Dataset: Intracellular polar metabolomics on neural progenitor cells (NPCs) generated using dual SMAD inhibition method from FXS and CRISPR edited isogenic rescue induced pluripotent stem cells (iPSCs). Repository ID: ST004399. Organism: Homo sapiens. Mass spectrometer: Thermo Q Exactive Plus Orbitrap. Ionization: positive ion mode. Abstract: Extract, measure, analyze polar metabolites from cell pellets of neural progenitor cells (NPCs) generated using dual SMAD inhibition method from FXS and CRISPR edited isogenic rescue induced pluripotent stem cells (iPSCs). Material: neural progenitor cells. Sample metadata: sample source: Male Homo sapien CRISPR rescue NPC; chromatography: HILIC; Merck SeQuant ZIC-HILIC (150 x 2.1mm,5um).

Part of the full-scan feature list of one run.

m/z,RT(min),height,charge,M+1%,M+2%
104.118,6.07,1.6e6,-,-,-
244.092,6.07,1.6e6,1,10,-
266.074,6.07,1.2e6,1,11,-
126.103,6.07,1.1e6,-,-,-
72.081,6.14,2.3e6,-,-,-
104.107,6.17,4.5e6,-,-,-
125.071,6.17,2.2e6,-,-,-
105.102,6.19,6.2e6,-,-,-
282.119,6.19,1.9e6,1,14,-
74.097,6.24,6.1e6,-,-,-
136.062,6.26,8.3e6,-,-,-
124.087,6.29,3.4e6,-,-,-
126.055,6.29,1.3e6,1,8,-
144.982,6.29,8.4e5,-,-,-
139.123,6.31,8.5e5,-,-,-
72.081,6.36,9.2e6,-,-,-
178.122,6.36,7.3e6,-,-,-
115.087,6.36,1.4e6,-,-,-
194.117,6.36,1.4e6,-,-,-
95.061,6.36,1.1e6,-,-,-
111.092,6.36,1.0e6,-,-,-
115.123,6.36,8.9e5,-,-,-
189.123,6.38,7.2e6,1,9,-
113.107,6.38,3.4e6,-,-,-
127.050,6.38,2.2e6,1,6,-
224.128,6.38,2.0e6,-,-,-
104.071,6.38,1.5e6,-,-,-
81.045,6.38,8.1e5,-,-,-
127.087,6.43,1.3e6,-,-,-
118.086,6.45,4.2e7,1,6,-
166.072,6.45,8.1e5,-,-,-
72.081,6.48,1.3e7,1,5,-
88.076,6.53,8.6e6,-,-,-
105.102,6.53,7.7e6,-,-,-
70.066,6.53,1.6e6,-,-,-
129.102,6.53,1.5e6,-,-,-
140.118,6.55,1.8e6,-,-,-
127.087,6.55,1.4e6,-,-,-
126.103,6.55,1.3e6,1,8,-
104.118,6.57,2.2e6,-,-,-
152.057,6.57,1.3e6,1,6,-
141.102,6.57,1.1e6,-,-,-
116.071,6.60,1.5e8,-,-,-
70.066,6.60,1.4e7,-,-,-
306.080,6.62,1.6e6,1,11,-
138.102,6.64,3.7e6,1,10,-
116.066,6.67,3.3e6,-,-,-
116.076,6.67,2.5e6,1,15,79
90.092,6.67,1.5e6,1,7,-
116.065,6.67,1.2e6,-,-,-
116.071,6.72,4.2e8,1,0,-
70.066,6.72,2.9e7,1,7,-
117.074,6.72,2.5e7,1,2,-
157.097,6.72,9.0e5,1,11,-
136.075,6.76,3.4e6,-,-,-
116.074,6.76,2.5e6,-,-,-
156.042,6.76,1.5e6,-,-,-
147.044,6.76,8.1e5,-,-,-
250.051,6.79,2.7e6,-,-,-
182.081,6.81,1.1e7,1,10,-
165.054,6.81,3.2e6,1,11,-
234.077,6.81,2.5e6,1,9,7
119.049,6.81,9.7e5,-,-,-
91.055,6.81,7.8e5,1,8,-
88.076,6.83,7.2e6,-,-,-
136.062,6.83,6.3e6,-,-,-
138.102,6.83,3.9e6,-,-,-
118.123,6.83,3.1e6,-,-,-
124.087,6.83,2.8e6,-,-,-
123.044,6.83,1.4e6,-,-,-
241.154,6.83,1.1e6,1,11,-
111.092,6.83,1.0e6,-,-,-
113.107,6.88,3.0e6,-,-,-
72.081,6.88,2.6e6,-,-,-
87.044,6.93,2.0e7,-,-,-
118.123,6.93,3.0e6,1,7,-
122.081,6.98,1.0e7,-,-,-
146.111,6.98,1.8e6,-,-,-
105.102,7.00,7.4e6,-,-,-
163.115,7.00,2.0e6,-,-,-
87.044,7.02,4.2e7,1,5,-
136.062,7.02,5.6e6,-,-,-
146.125,7.02,1.1e6,-,-,-
123.040,7.07,9.1e5,-,-,-
146.117,7.10,5.5e8,1,0,-
162.112,7.10,8.8e7,1,0,1
87.044,7.10,5.3e7,1,4,-
147.121,7.10,4.2e7,1,3,-
163.116,7.10,7.0e6,1,6,-
104.118,7.12,2.8e6,-,-,-
88.076,7.14,9.1e6,-,-,-
104.107,7.14,5.3e6,-,-,-
72.081,7.14,2.7e6,-,-,-
147.114,7.14,1.6e6,-,-,-
87.092,7.14,1.5e6,-,-,-
127.087,7.17,1.1e6,-,-,-
86.097,7.21,3.5e6,-,-,-
90.092,7.21,1.3e6,-,-,-
173.092,7.21,1.2e6,1,10,-
88.112,7.24,9.2e5,-,-,-
198.089,7.29,4.2e6,1,7,-
147.022,7.29,1.5e6,-,-,-
166.053,7.29,1.1e6,-,-,-
146.113,7.29,9.7e5,-,-,-
104.107,7.31,1.1e7,1,5,-
168.069,7.31,1.2e6,-,-,-
127.123,7.31,7.8e5,-,-,-
124.087,7.33,2.4e6,-,-,-
100.112,7.33,1.1e6,-,-,-
123.055,7.38,5.1e6,-,-,-
247.057,7.38,1.7e6,1,10,-
344.090,7.38,1.6e6,1,14,-
255.100,7.38,9.4e5,1,10,-
239.106,7.43,2.1e6,1,8,-
205.068,7.43,1.1e6,1,8,-
168.077,7.43,1.1e6,-,-,-
267.137,7.50,1.6e6,1,11,4
114.066,7.55,1.2e6,-,-,-
219.097,7.57,2.4e6,1,9,-
338.050,7.62,1.2e6,-,-,-
713.066,7.62,1.2e6,1,7,85
711.069,7.62,9.8e5,1,10,-
340.047,7.62,9.8e5,-,-,-
446.053,7.62,9.1e5,-,-,-
444.056,7.62,8.0e5,-,-,-
499.056,7.64,8.1e5,-,-,-
178.071,7.67,4.6e6,1,6,-
274.092,7.69,1.6e6,1,12,-
212.095,7.72,4.2e7,1,7,5
195.080,7.72,1.0e6,-,-,-
310.113,7.72,9.1e5,1,14,-
136.062,7.74,9.3e6,-,-,-
194.102,7.74,3.7e6,1,7,-
247.140,7.74,1.7e6,1,11,7
260.171,7.76,9.6e5,-,-,-
402.093,7.76,8.0e5,1,13,-
380.111,7.79,4.5e6,1,14,4
127.087,7.79,1.3e6,1,7,-
132.077,7.81,3.9e7,-,-,-
120.066,7.81,2.4e7,1,5,1
102.055,7.81,6.1e6,1,5,-
74.061,7.81,6.1e6,1,4,-
140.118,7.81,3.5e6,-,-,-
138.102,7.81,3.4e6,1,9,-
111.055,7.81,2.4e6,-,-,-
87.092,7.81,2.0e6,1,5,-
195.113,7.81,1.7e6,1,10,-
126.103,7.81,1.6e6,-,-,-
152.118,7.81,1.5e6,-,-,-
126.055,7.81,1.4e6,-,-,-
212.139,7.81,1.4e6,-,-,-
213.123,7.81,1.3e6,-,-,-
111.092,7.81,1.1e6,-,-,-
230.150,7.81,1.0e6,1,11,-
177.102,7.81,9.5e5,-,-,-
115.087,7.81,9.5e5,-,-,-
194.129,7.81,9.3e5,-,-,-
231.134,7.81,8.7e5,-,-,-
72.081,7.83,2.2e6,-,-,-
125.071,7.83,1.5e6,-,-,-
251.123,7.83,1.0e6,-,-,-
156.077,7.86,4.7e7,1,7,1
105.102,7.86,8.1e6,-,-,-
114.066,7.86,3.6e6,-,-,-
104.118,7.86,3.5e6,-,-,-
106.086,7.86,2.5e6,1,5,-
95.061,7.86,1.6e6,1,5,-
178.058,7.86,9.7e5,-,-,-
252.144,7.86,7.6e5,-,-,-
110.071,7.88,1.4e7,1,6,-
111.055,7.88,4.0e6,1,5,-
112.087,7.88,9.0e5,-,-,-
309.129,7.91,3.1e6,1,15,-
83.061,7.91,1.8e6,-,-,-
132.071,7.93,2.1e6,-,-,-
203.175,7.93,1.2e6,-,-,-
132.077,7.98,4.7e8,1,4,-
258.110,7.98,2.3e7,1,8,1
90.055,7.98,1.8e7,1,4,1
133.074,7.98,5.1e6,1,5,-
335.094,7.98,7.6e5,1,20,-
114.066,8.00,1.5e7,1,4,-
136.048,8.00,1.0e6,-,-,-
131.118,8.02,7.4e6,-,-,-
132.072,8.02,3.1e6,-,-,-
84.045,8.02,2.4e6,-,-,-
87.092,8.02,2.3e6,-,-,-
280.091,8.02,1.8e6,-,-,-
132.066,8.02,8.7e5,-,-,-
105.102,8.05,1.0e7,-,-,-
133.074,8.05,4.4e6,-,-,-
104.118,8.05,3.9e6,1,5,-
178.071,8.05,3.0e6,1,10,-
72.081,8.05,2.5e6,1,6,-
129.066,8.07,4.1e7,1,6,1
104.107,8.07,1.4e7,-,-,-
83.061,8.07,6.0e6,1,5,-
127.087,8.07,1.3e6,-,-,-
296.065,8.07,1.1e6,-,-,-
405.208,8.07,1.0e6,-,-,-
